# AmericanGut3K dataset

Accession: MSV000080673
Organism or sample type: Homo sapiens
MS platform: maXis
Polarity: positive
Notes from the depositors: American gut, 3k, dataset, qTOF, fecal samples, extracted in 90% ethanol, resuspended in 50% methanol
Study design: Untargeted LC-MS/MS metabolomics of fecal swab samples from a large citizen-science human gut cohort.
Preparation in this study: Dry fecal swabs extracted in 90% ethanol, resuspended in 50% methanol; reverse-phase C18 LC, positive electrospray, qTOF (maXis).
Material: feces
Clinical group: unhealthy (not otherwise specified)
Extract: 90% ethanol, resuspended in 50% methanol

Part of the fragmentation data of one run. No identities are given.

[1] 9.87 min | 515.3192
[351.247, 100]|[283.265, 88]|[359.027, 88]|[327.196, 86]|[513.356, 86]|[277.094, 76]|[388.242, 74]|[319.981, 71]|[513.256, 69]|[369.236, 62]|[469.310, 62]|[483.381, 60]|[498.349, 60]|[512.507, 60]|[513.525, 60]|[513.442, 55]|[118.085, 52]|[222.153, 52]|[431.195, 52]|[399.238, 50]|[512.216, 50]|[199.071, 48]|[303.113, 45]|[354.198, 45]|[496.381, 45]|[513.481, 45]|[170.125, 38]|[512.350, 38]

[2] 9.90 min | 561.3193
[561.325, 100]|[559.380, 85]|[559.530, 10]|[278.230, 6]|[558.093, 5]|[558.439, 5]|[264.267, 5]|[422.335, 4]|[559.788, 4]|[109.100, 4]|[223.930, 4]|[350.212, 4]|[469.314, 4]|[521.588, 4]|[400.244, 4]|[310.316, 4]|[423.210, 4]|[489.371, 4]|[515.340, 4]|[547.319, 4]|[556.815, 4]|[559.281, 4]|[433.355, 3]|[555.390, 3]|[295.216, 3]|[311.301, 3]|[458.278, 3]|[543.187, 3]

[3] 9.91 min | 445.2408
[445.240, 100]|[443.334, 30]|[399.247, 28]|[443.295, 25]|[199.070, 13]|[299.159, 9]|[400.246, 7]|[300.168, 6]|[166.091, 6]|[314.717, 5]|[157.851, 5]|[197.134, 4]|[331.118, 4]|[143.009, 4]|[399.203, 4]|[165.092, 3]|[342.913, 3]|[427.363, 3]|[186.220, 2]|[442.335, 2]

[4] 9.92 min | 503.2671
[501.371, 100]|[457.277, 67]|[399.234, 26]|[102.068, 24]|[168.083, 24]|[358.274, 24]|[258.182, 21]|[315.187, 21]|[101.068, 20]|[462.985, 20]|[90.064, 19]|[102.127, 19]|[398.236, 19]|[214.118, 18]|[268.826, 17]|[400.252, 17]|[457.191, 17]|[103.949, 16]|[312.292, 16]|[501.290, 15]|[319.122, 14]|[173.067, 12]|[500.984, 12]

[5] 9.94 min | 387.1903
[385.300, 100]|[385.251, 57]|[151.076, 51]|[226.994, 46]|[341.203, 28]

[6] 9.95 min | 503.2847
[503.285, 100]|[501.383, 15]|[501.334, 14]|[457.277, 11]|[101.069, 8]|[499.384, 7]|[325.201, 6]|[184.074, 6]|[399.238, 5]|[438.918, 5]|[445.247, 5]|[337.214, 4]|[459.282, 4]|[401.249, 4]|[241.107, 4]|[499.344, 4]|[85.099, 4]|[463.178, 4]|[175.132, 3]|[412.276, 3]|[458.281, 3]|[421.233, 3]|[501.428, 3]

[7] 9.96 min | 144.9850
[121.966, 100]|[131.961, 14]|[144.984, 13]|[132.964, 4]|[122.974, 4]

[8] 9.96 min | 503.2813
[503.281, 100]|[501.378, 40]|[101.072, 11]|[102.123, 10]|[483.343, 9]|[437.200, 7]|[137.124, 6]|[167.122, 6]|[459.361, 6]|[292.010, 6]|[357.193, 6]|[285.063, 5]|[414.168, 5]|[501.253, 5]|[427.269, 5]|[147.092, 5]|[211.137, 5]|[102.075, 5]|[163.147, 5]|[341.216, 5]|[400.247, 5]|[475.394, 4]|[421.230, 4]|[457.277, 4]|[434.154, 3]|[500.360, 3]|[501.221, 3]

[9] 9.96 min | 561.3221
[561.328, 100]|[559.381, 96]|[559.524, 40]|[515.320, 18]|[124.088, 13]|[546.505, 12]|[264.278, 9]|[327.345, 8]|[516.320, 7]|[87.041, 7]|[402.988, 7]|[505.281, 7]|[199.098, 6]|[490.024, 6]|[299.787, 6]|[315.197, 5]|[357.188, 5]|[133.101, 5]|[392.890, 5]|[165.114, 5]|[282.282, 5]|[299.143, 5]|[458.291, 5]|[164.150, 4]|[558.367, 4]|[128.068, 4]|[307.072, 4]|[387.049, 4]

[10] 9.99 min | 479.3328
[479.327, 100]|[98.984, 24]|[421.198, 9]|[190.903, 8]|[200.083, 7]|[362.235, 7]|[219.080, 7]|[239.146, 7]|[414.945, 7]|[459.266, 7]|[465.376, 7]|[476.296, 7]|[82.944, 6]|[422.134, 6]|[477.219, 6]|[433.230, 6]|[215.257, 5]|[422.231, 5]|[460.281, 5]|[477.396, 5]|[421.238, 5]|[435.363, 5]|[436.982, 5]

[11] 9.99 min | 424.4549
[422.236, 100]|[424.450, 34]|[133.088, 8]|[322.149, 8]|[223.117, 8]|[321.136, 7]|[221.056, 6]|[421.231, 6]|[387.310, 5]|[165.091, 4]|[237.115, 4]|[147.987, 4]|[222.056, 4]|[138.978, 4]|[203.015, 4]|[407.329, 3]|[190.901, 3]|[326.940, 3]|[179.046, 3]|[322.362, 3]|[422.364, 3]

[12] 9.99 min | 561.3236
[561.325, 100]|[559.384, 79]|[559.521, 18]|[264.269, 10]|[546.529, 8]|[457.271, 7]|[544.937, 7]|[322.966, 6]|[130.156, 6]|[341.194, 6]|[518.306, 6]|[282.277, 5]|[469.313, 5]|[124.085, 5]|[357.231, 5]|[522.565, 5]|[516.267, 5]|[559.308, 5]|[470.305, 4]|[95.047, 4]|[514.560, 4]|[558.408, 4]|[558.914, 4]|[140.044, 4]|[491.328, 4]|[539.781, 4]|[541.369, 4]|[391.976, 4]

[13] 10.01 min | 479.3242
[479.324, 100]|[98.984, 17]|[421.239, 13]|[124.937, 11]|[474.321, 10]|[377.218, 10]|[116.994, 9]|[267.175, 8]|[421.074, 8]|[435.362, 8]|[311.116, 8]|[386.031, 7]|[270.315, 7]|[299.062, 7]|[393.210, 6]|[437.373, 6]|[198.967, 5]|[475.306, 5]|[251.238, 5]|[283.176, 5]|[311.142, 5]|[351.128, 5]

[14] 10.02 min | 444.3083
[399.253, 100]|[299.169, 29]|[444.303, 18]|[199.073, 13]|[300.171, 13]|[184.050, 13]|[169.122, 12]|[341.194, 11]|[400.262, 11]|[295.193, 10]|[369.188, 9]|[149.046, 9]|[289.148, 9]|[401.231, 9]|[107.969, 8]|[312.131, 8]|[200.065, 7]|[422.093, 7]|[299.131, 7]|[441.236, 7]|[441.282, 6]|[399.107, 6]

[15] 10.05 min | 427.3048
[427.305, 100]|[425.416, 13]|[165.092, 12]|[425.456, 10]|[90.977, 9]|[115.074, 8]|[176.087, 6]|[425.296, 6]|[367.172, 5]|[163.108, 5]|[222.751, 5]|[239.153, 5]|[309.278, 5]|[372.264, 5]|[321.873, 4]|[257.134, 4]|[313.214, 4]

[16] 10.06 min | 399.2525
[299.162, 100]|[399.258, 96]|[199.074, 74]|[101.098, 34]|[300.171, 18]|[243.102, 13]|[198.987, 8]|[200.073, 7]|[378.980, 7]|[397.176, 5]|[225.087, 5]|[172.024, 5]|[382.405, 5]|[297.058, 5]|[357.075, 5]|[353.223, 4]|[329.133, 4]|[143.003, 4]|[98.981, 3]|[240.090, 3]

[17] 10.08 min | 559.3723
[559.380, 100]|[124.089, 12]|[515.311, 11]|[556.445, 10]|[557.411, 10]|[87.045, 9]|[557.450, 9]|[556.394, 7]|[516.336, 7]|[271.150, 6]|[556.366, 6]|[459.402, 6]|[357.151, 6]|[421.232, 5]|[218.926, 5]|[89.061, 5]|[227.037, 5]|[371.253, 5]|[513.376, 5]|[244.197, 4]|[273.105, 4]|[511.433, 4]|[364.688, 4]|[513.289, 4]|[307.307, 4]|[516.269, 4]|[203.182, 3]|[510.482, 3]

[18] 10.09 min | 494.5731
[492.557, 100]|[294.351, 89]|[434.816, 87]|[196.086, 80]|[354.268, 78]|[226.883, 67]|[87.044, 64]|[491.286, 64]|[270.986, 60]|[453.339, 60]|[491.545, 60]|[475.051, 58]|[492.467, 56]|[267.172, 53]|[423.248, 53]|[133.085, 51]|[357.250, 51]|[242.213, 47]|[377.226, 47]|[450.998, 47]|[491.342, 47]|[94.061, 42]|[203.126, 42]|[447.217, 38]|[231.040, 36]|[391.191, 36]

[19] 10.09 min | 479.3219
[479.324, 100]|[98.983, 29]|[459.281, 16]|[419.233, 11]|[435.370, 11]|[321.159, 10]|[421.221, 10]|[476.326, 10]|[266.983, 9]|[219.005, 8]|[283.185, 8]|[274.068, 8]|[118.941, 7]|[311.191, 7]|[477.321, 7]|[124.936, 6]|[292.294, 6]|[412.220, 6]|[132.986, 5]|[437.241, 5]|[445.166, 5]|[477.279, 5]|[169.195, 5]|[343.187, 5]|[195.115, 5]|[138.976, 5]|[198.160, 5]|[422.232, 4]

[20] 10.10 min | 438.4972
[98.984, 100]|[438.502, 26]|[436.214, 21]|[100.988, 13]|[321.133, 10]|[116.995, 8]|[383.280, 7]|[436.393, 6]|[88.047, 5]|[115.078, 5]|[322.144, 5]|[270.318, 5]|[183.995, 5]|[421.342, 4]|[172.126, 4]|[146.978, 4]|[323.144, 4]|[335.115, 4]|[436.505, 4]|[423.343, 3]|[436.113, 3]|[274.936, 3]

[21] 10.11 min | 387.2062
[387.202, 100]|[385.286, 40]|[385.255, 21]|[133.101, 6]|[371.228, 5]|[385.129, 5]|[285.157, 5]|[341.085, 5]|[80.946, 5]

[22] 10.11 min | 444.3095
[399.251, 100]|[400.253, 39]|[200.040, 27]|[442.360, 25]|[117.092, 24]|[401.263, 24]|[235.138, 23]|[207.909, 22]|[299.160, 21]|[348.404, 19]|[400.143, 19]|[283.139, 18]|[399.957, 17]|[441.245, 17]|[442.289, 17]|[225.043, 15]|[344.290, 15]

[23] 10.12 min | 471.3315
[471.335, 100]|[469.314, 14]|[468.534, 13]|[469.553, 9]|[469.423, 7]|[410.917, 6]|[185.189, 6]|[469.347, 6]|[87.033, 5]|[315.285, 5]|[469.379, 5]|[299.157, 4]

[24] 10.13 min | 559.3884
[559.387, 100]|[557.489, 16]|[557.362, 13]|[557.413, 10]|[515.322, 10]|[421.232, 8]|[469.335, 8]|[87.040, 7]|[437.185, 7]|[203.129, 6]|[557.197, 6]|[184.067, 6]|[457.339, 6]|[242.282, 5]|[556.367, 5]|[557.579, 5]|[301.068, 5]|[543.394, 5]|[553.539, 5]|[555.259, 5]|[251.191, 4]|[357.202, 4]|[556.549, 4]|[539.524, 4]|[557.319, 4]|[423.266, 4]

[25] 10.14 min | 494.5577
[152.059, 100]|[451.212, 66]|[80.028, 59]|[416.252, 52]|[292.964, 51]|[307.197, 46]|[420.996, 46]|[492.365, 46]|[492.545, 46]|[388.097, 44]|[435.243, 44]|[478.501, 44]|[329.220, 43]|[491.407, 43]|[201.865, 41]|[270.311, 41]|[365.146, 41]|[457.340, 41]|[287.213, 38]|[316.203, 38]|[481.380, 36]|[217.093, 34]|[376.842, 34]|[438.184, 34]|[177.164, 33]|[260.876, 31]|[382.966, 31]|[492.508, 28]

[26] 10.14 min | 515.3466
[512.502, 100]|[331.398, 91]|[311.296, 77]|[479.319, 77]|[275.933, 75]|[495.843, 70]|[513.353, 70]|[317.045, 68]|[133.101, 64]|[450.999, 61]|[393.233, 59]|[101.073, 52]|[400.216, 52]|[351.075, 50]|[256.262, 48]|[469.288, 43]|[475.000, 41]|[513.799, 41]|[283.259, 39]|[509.322, 39]|[512.855, 36]

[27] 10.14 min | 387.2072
[387.203, 100]|[385.298, 55]|[385.255, 35]|[341.189, 31]|[339.340, 11]|[184.978, 11]|[244.090, 9]|[191.107, 9]|[355.230, 8]|[220.936, 7]|[385.206, 7]|[346.266, 7]|[106.951, 7]|[283.156, 7]|[329.159, 6]|[385.372, 6]

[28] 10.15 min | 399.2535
[299.163, 100]|[399.249, 85]|[199.073, 70]|[101.094, 42]|[300.170, 14]|[200.064, 10]|[226.955, 7]|[228.092, 6]|[143.011, 5]|[255.159, 5]|[397.338, 5]|[225.091, 4]|[327.203, 4]|[243.100, 4]|[284.819, 4]|[315.137, 4]|[162.997, 4]|[295.174, 4]|[353.234, 4]|[117.067, 4]|[244.992, 4]|[358.145, 4]

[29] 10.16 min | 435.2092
[98.984, 100]|[321.146, 18]|[435.215, 15]|[116.998, 13]|[267.171, 6]|[146.985, 5]|[433.431, 4]|[335.102, 3]|[119.088, 3]|[221.056, 3]|[374.199, 2]|[389.393, 2]

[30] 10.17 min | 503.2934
[501.369, 100]|[501.310, 47]|[278.721, 33]|[443.203, 32]|[457.274, 31]|[369.114, 30]|[362.022, 29]|[421.223, 29]|[278.863, 28]|[311.298, 28]|[437.233, 28]|[440.287, 24]|[352.954, 22]|[425.198, 22]|[458.278, 22]|[134.027, 21]|[183.061, 21]|[385.260, 21]|[444.333, 20]

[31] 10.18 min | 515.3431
[283.268, 100]|[365.744, 95]|[512.507, 93]|[513.334, 84]|[513.394, 72]|[513.419, 67]|[376.886, 64]|[256.257, 57]|[411.318, 53]|[513.542, 50]|[177.117, 48]|[447.020, 48]|[476.998, 45]|[427.169, 43]|[314.153, 41]|[513.285, 36]|[513.510, 36]|[381.320, 34]|[455.329, 34]|[257.253, 33]|[470.326, 31]|[509.051, 31]|[305.151, 29]|[357.152, 28]

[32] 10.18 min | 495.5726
[495.572, 100]|[493.225, 39]|[261.180, 17]|[339.299, 12]|[199.076, 10]|[318.780, 10]|[399.270, 10]|[163.113, 8]|[255.230, 8]|[346.814, 8]|[101.093, 8]|[326.124, 8]|[203.136, 7]|[438.188, 7]|[493.542, 7]|[187.040, 7]|[399.094, 7]|[267.170, 6]|[371.168, 6]|[328.246, 5]|[492.545, 5]|[101.070, 5]|[279.125, 5]

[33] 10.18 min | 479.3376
[98.982, 100]|[421.233, 96]|[477.381, 62]|[412.997, 54]|[311.138, 52]|[227.202, 50]|[472.576, 50]|[184.004, 46]|[267.155, 44]|[476.358, 44]|[379.208, 42]|[311.287, 40]|[447.456, 38]|[287.273, 33]|[465.387, 33]|[477.163, 33]|[477.280, 33]

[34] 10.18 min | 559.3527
[421.229, 100]|[556.429, 79]|[557.438, 42]|[557.374, 38]|[183.066, 33]|[556.376, 33]|[557.578, 33]|[163.103, 28]|[557.405, 28]|[132.082, 22]|[415.231, 22]|[84.038, 21]|[86.097, 21]|[329.194, 21]|[399.216, 21]|[493.124, 21]|[515.316, 21]|[306.936, 19]|[498.274, 19]|[297.341, 18]|[516.314, 18]|[557.135, 18]|[343.320, 17]|[389.181, 17]|[491.318, 17]|[550.464, 17]|[411.276, 16]|[529.327, 16]

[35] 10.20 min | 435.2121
[98.984, 100]|[435.209, 17]|[116.994, 14]|[267.173, 10]|[321.153, 4]|[120.969, 4]|[127.151, 3]|[90.980, 3]|[113.131, 3]|[335.126, 3]|[227.209, 3]|[267.105, 3]|[85.104, 3]|[322.138, 3]|[397.311, 2]|[146.979, 2]|[392.971, 2]

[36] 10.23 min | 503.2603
[501.375, 100]|[501.339, 56]|[457.271, 24]|[102.117, 23]|[235.238, 22]|[245.052, 21]|[106.083, 21]|[500.441, 21]|[445.323, 19]|[103.075, 18]|[307.232, 17]|[341.173, 14]|[399.271, 14]|[500.346, 14]|[365.165, 13]|[489.403, 13]|[222.125, 12]|[199.959, 12]|[500.403, 12]|[501.265, 12]|[395.167, 11]|[500.173, 11]

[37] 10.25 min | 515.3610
[513.513, 100]|[413.218, 94]|[355.820, 88]|[474.987, 63]|[513.390, 53]|[81.073, 49]|[469.306, 47]|[497.037, 47]|[513.355, 45]|[133.026, 43]|[283.259, 37]|[512.435, 37]|[411.266, 35]

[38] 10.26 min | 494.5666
[494.571, 100]|[87.043, 6]|[493.058, 6]|[492.546, 5]|[283.171, 5]|[492.410, 4]|[159.125, 4]|[79.055, 4]|[270.314, 3]|[492.443, 3]|[226.107, 3]|[336.796, 3]|[330.969, 3]|[492.738, 3]|[249.812, 3]|[291.343, 3]|[299.125, 3]|[435.279, 3]|[282.110, 3]|[234.076, 3]|[189.041, 3]|[226.953, 3]|[361.169, 3]|[435.339, 2]|[491.289, 2]|[225.066, 2]|[454.319, 2]|[465.218, 2]

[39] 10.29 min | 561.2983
[559.383, 100]|[515.327, 21]|[559.521, 17]|[559.315, 14]|[90.977, 7]|[124.090, 6]|[421.225, 6]|[422.228, 6]|[491.321, 6]|[91.060, 6]|[365.225, 6]|[313.283, 5]|[559.019, 4]|[203.870, 4]|[373.155, 4]|[541.398, 4]|[166.098, 4]|[504.060, 4]|[281.247, 3]|[281.294, 3]|[338.242, 3]|[400.231, 3]|[558.403, 3]

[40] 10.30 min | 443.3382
[399.243, 100]|[441.279, 64]|[262.169, 53]|[205.151, 44]|[125.021, 42]|[200.929, 36]|[199.077, 34]|[388.160, 34]|[410.464, 34]|[318.987, 32]|[383.027, 32]|[440.407, 26]|[357.180, 22]|[374.933, 21]

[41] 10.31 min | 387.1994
[387.202, 100]|[385.294, 51]|[385.262, 24]|[341.189, 12]|[87.044, 9]|[381.050, 8]|[343.192, 7]|[337.002, 5]|[94.040, 5]|[320.957, 5]|[111.006, 5]|[209.187, 4]|[261.089, 4]|[326.230, 4]|[385.171, 4]|[150.991, 4]|[333.146, 4]|[275.270, 3]

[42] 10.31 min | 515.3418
[512.515, 100]|[513.342, 78]|[495.381, 76]|[471.902, 69]|[513.388, 66]|[512.420, 51]|[90.977, 49]|[171.142, 47]|[318.134, 46]|[497.307, 41]|[512.330, 41]|[118.090, 39]|[473.504, 39]|[118.126, 34]|[243.040, 34]|[425.310, 34]|[466.843, 32]|[399.243, 31]|[262.819, 27]|[513.216, 27]

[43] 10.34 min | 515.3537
[515.355, 100]|[513.340, 11]|[469.310, 8]|[343.335, 8]|[414.409, 6]|[436.360, 6]|[513.493, 6]|[256.262, 6]|[243.116, 6]|[87.053, 5]|[469.270, 5]|[445.007, 5]|[512.508, 5]|[401.420, 5]|[470.303, 4]|[270.317, 4]|[472.248, 4]

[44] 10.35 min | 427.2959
[425.283, 100]|[358.931, 89]|[412.495, 78]|[425.318, 75]|[317.247, 72]|[312.966, 67]|[165.087, 61]|[245.179, 61]|[90.977, 58]|[338.219, 58]|[324.153, 56]|[371.171, 47]

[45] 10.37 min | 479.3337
[479.327, 100]|[477.199, 10]|[477.230, 10]|[190.039, 10]|[297.106, 9]|[98.986, 9]|[421.226, 9]|[311.128, 7]|[175.031, 7]

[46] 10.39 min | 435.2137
[98.986, 100]|[435.211, 29]|[321.154, 17]|[221.052, 15]|[115.070, 11]|[267.184, 9]|[415.247, 8]|[257.254, 7]|[268.178, 7]|[393.200, 7]|[432.427, 7]|[390.099, 6]

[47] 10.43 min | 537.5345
[282.279, 100]|[537.541, 68]|[283.280, 36]|[281.293, 33]|[299.306, 29]|[479.320, 7]|[282.226, 6]|[257.274, 5]|[535.339, 5]|[284.265, 4]|[284.290, 4]|[491.247, 4]|[480.327, 4]|[240.258, 3]|[335.182, 3]|[280.301, 3]|[534.378, 3]|[223.021, 3]|[310.301, 3]|[417.230, 3]|[160.111, 3]|[302.334, 2]|[311.287, 2]|[468.970, 2]|[322.149, 2]|[238.930, 2]|[300.314, 2]|[321.048, 2]

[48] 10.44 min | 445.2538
[443.299, 100]|[399.242, 71]|[299.160, 34]|[400.231, 27]|[341.199, 26]|[80.950, 21]|[323.675, 19]|[353.229, 18]|[367.235, 18]|[124.999, 16]|[243.940, 16]|[199.068, 14]|[318.996, 14]|[379.250, 14]|[438.049, 13]|[443.240, 12]|[330.923, 10]

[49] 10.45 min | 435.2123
[98.984, 100]|[435.211, 70]|[321.144, 29]|[146.977, 12]|[230.093, 9]|[294.026, 9]|[195.097, 6]|[221.056, 6]|[235.033, 6]|[323.157, 6]|[335.128, 6]|[116.992, 6]|[433.008, 5]|[433.415, 5]|[210.976, 4]|[237.050, 4]|[366.167, 4]

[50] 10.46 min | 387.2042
[387.201, 100]|[341.196, 15]|[385.254, 13]|[385.291, 11]|[283.163, 6]|[214.000, 6]|[80.949, 5]|[358.956, 4]|[339.348, 3]|[379.029, 3]

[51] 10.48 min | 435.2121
[98.984, 100]|[321.139, 47]|[203.044, 21]|[235.037, 14]|[322.151, 13]|[433.294, 10]|[369.182, 9]|[221.060, 9]|[298.346, 9]|[335.131, 8]|[432.438, 8]|[116.994, 8]|[317.221, 8]|[421.353, 7]|[146.980, 7]|[237.045, 6]|[115.068, 5]|[308.195, 5]|[433.002, 4]

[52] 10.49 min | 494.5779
[87.044, 100]|[485.098, 80]|[489.813, 77]|[377.185, 74]|[492.567, 74]|[437.207, 71]|[190.975, 69]|[254.187, 69]|[426.138, 66]|[394.209, 63]|[97.076, 60]|[492.292, 57]|[332.336, 54]|[421.814, 54]|[159.117, 51]|[492.481, 51]|[426.799, 46]|[466.172, 46]

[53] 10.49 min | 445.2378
[445.242, 100]|[443.300, 20]|[399.249, 11]|[400.254, 10]|[443.345, 9]|[133.171, 7]|[325.238, 6]|[442.326, 5]|[190.973, 4]|[336.080, 4]|[387.102, 4]|[443.258, 4]|[403.231, 4]|[299.167, 3]|[353.234, 3]

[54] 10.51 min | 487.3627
[487.360, 100]|[421.230, 58]|[485.311, 21]|[484.385, 14]|[485.426, 11]|[484.811, 10]|[399.242, 9]|[485.491, 9]|[98.988, 9]|[133.081, 8]|[443.262, 8]|[421.123, 8]|[421.173, 7]|[302.124, 7]|[422.243, 6]|[368.334, 6]|[203.047, 5]
